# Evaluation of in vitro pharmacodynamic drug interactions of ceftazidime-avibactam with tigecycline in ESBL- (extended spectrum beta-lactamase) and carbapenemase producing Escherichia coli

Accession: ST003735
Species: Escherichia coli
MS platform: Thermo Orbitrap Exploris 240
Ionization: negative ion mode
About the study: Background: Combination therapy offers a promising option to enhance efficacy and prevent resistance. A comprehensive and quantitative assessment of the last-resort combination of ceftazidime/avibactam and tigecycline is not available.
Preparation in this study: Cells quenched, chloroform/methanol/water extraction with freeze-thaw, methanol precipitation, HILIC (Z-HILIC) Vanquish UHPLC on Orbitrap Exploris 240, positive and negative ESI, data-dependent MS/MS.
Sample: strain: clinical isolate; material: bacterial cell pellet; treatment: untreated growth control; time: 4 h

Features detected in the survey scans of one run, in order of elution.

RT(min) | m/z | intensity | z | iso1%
3.93 | 157.052 | 3.3e5 | - | -
3.93 | 145.052 | 3.2e5 | - | -
3.93 | 159.068 | 2.8e5 | - | -
3.93 | 163.063 | 2.6e5 | - | -
3.93 | 198.079 | 2.5e5 | - | -
3.93 | 132.057 | 2.5e5 | - | -
3.93 | 213.090 | 2.1e5 | - | -
3.93 | 120.057 | 2.0e5 | - | -
3.93 | 172.063 | 2.0e5 | - | -
3.93 | 133.052 | 2.0e5 | - | -
3.93 | 130.041 | 1.8e5 | - | -
3.93 | 173.084 | 1.8e5 | - | -
3.93 | 118.041 | 1.8e5 | - | -
3.93 | 225.090 | 1.6e5 | - | -
3.93 | 275.011 | 1.6e5 | - | -
3.93 | 196.972 | 1.5e5 | - | -
3.93 | 131.036 | 1.5e5 | - | -
3.93 | 148.052 | 1.5e5 | - | -
3.93 | 175.063 | 1.4e5 | - | -
3.93 | 200.094 | 1.4e5 | - | -
3.93 | 185.083 | 1.4e5 | - | -
3.93 | 210.079 | 1.3e5 | - | -
3.93 | 105.046 | 1.3e5 | - | -
3.93 | 121.052 | 1.3e5 | - | -
3.93 | 204.935 | 1.3e5 | - | -
3.93 | 82.030 | 1.3e5 | - | -
3.93 | 183.068 | 1.3e5 | - | -
3.93 | 123.057 | 1.3e5 | - | -
3.93 | 212.094 | 1.2e5 | - | -
3.93 | 147.068 | 1.2e5 | - | -
3.93 | 205.073 | 1.2e5 | - | -
3.93 | 65.999 | 1.1e5 | - | -
3.93 | 134.036 | 1.1e5 | - | -
3.93 | 184.063 | 1.1e5 | - | -
3.93 | 136.052 | 1.1e5 | - | -
3.93 | 189.078 | 1.1e5 | - | -
3.93 | 190.074 | 9.9e4 | - | -
3.93 | 161.084 | 9.8e4 | - | -
3.93 | 122.036 | 9.5e4 | - | -
3.93 | 162.067 | 9.3e4 | - | -
3.93 | 138.067 | 9.1e4 | - | -
3.93 | 239.105 | 8.8e4 | - | -
3.93 | 134.073 | 8.8e4 | - | -
3.93 | 144.057 | 8.5e4 | - | -
3.93 | 188.094 | 8.3e4 | - | -
3.93 | 156.057 | 8.2e4 | - | -
3.93 | 216.089 | 8.1e4 | - | -
3.93 | 169.052 | 8.0e4 | - | -
3.93 | 202.074 | 8.0e4 | - | -
3.93 | 187.063 | 7.9e4 | - | -
3.94 | 61.018 | 1.9e6 | - | -
3.95 | 155.002 | 5.1e5 | - | -
3.95 | 179.038 | 1.3e5 | - | -
3.98 | 61.018 | 2.0e6 | - | -
4.04 | 194.906 | 3.5e5 | - | -
4.04 | 136.863 | 2.3e5 | - | -
4.05 | 73.030 | 1.0e6 | - | -
4.07 | 61.018 | 1.9e6 | - | -
4.08 | 236.953 | 1.1e5 | - | -
4.08 | 304.979 | 1.1e5 | 1 | 15
4.09 | 116.929 | 3.2e5 | - | -
4.10 | 137.105 | 4.4e5 | - | -
4.10 | 60.017 | 1.1e5 | - | -
4.11 | 83.025 | 9.3e5 | - | -
4.11 | 145.052 | 2.9e5 | - | -
4.11 | 107.036 | 2.8e5 | - | -
4.11 | 107.045 | 2.6e5 | - | -
4.11 | 132.057 | 2.2e5 | - | -
4.11 | 130.041 | 1.7e5 | - | -
4.11 | 131.037 | 1.5e5 | - | -
4.11 | 105.046 | 1.0e5 | - | -
4.12 | 136.863 | 2.5e5 | - | -
4.14 | 61.018 | 1.9e6 | - | -
4.14 | 87.009 | 2.8e5 | - | -
4.16 | 203.940 | 2.5e5 | - | -
4.16 | 205.938 | 1.1e5 | - | -
4.18 | 283.069 | 2.2e5 | - | -
4.19 | 83.025 | 8.0e5 | - | -
4.19 | 159.068 | 8.1e4 | - | -
4.21 | 61.018 | 2.0e6 | - | -
4.23 | 136.863 | 2.4e5 | - | -
4.25 | 132.057 | 1.7e5 | - | -
4.25 | 145.052 | 1.5e5 | - | -
4.25 | 107.045 | 1.3e5 | - | -
4.25 | 130.041 | 1.0e5 | - | -
4.25 | 177.078 | 8.4e4 | - | -
4.26 | 85.030 | 1.5e5 | - | -
4.26 | 107.036 | 1.4e5 | - | -
4.26 | 194.974 | 1.2e5 | - | -
4.26 | 186.079 | 8.5e4 | - | -
4.29 | 136.863 | 2.3e5 | - | -
4.31 | 61.018 | 2.0e6 | - | -
4.33 | 145.052 | 1.7e5 | - | -
4.33 | 107.036 | 1.7e5 | - | -
4.33 | 132.057 | 1.4e5 | - | -
4.33 | 107.045 | 1.2e5 | - | -
4.33 | 130.041 | 1.0e5 | - | -
4.33 | 133.052 | 9.1e4 | - | -
4.33 | 118.041 | 8.2e4 | - | -
4.33 | 65.999 | 8.2e4 | - | -
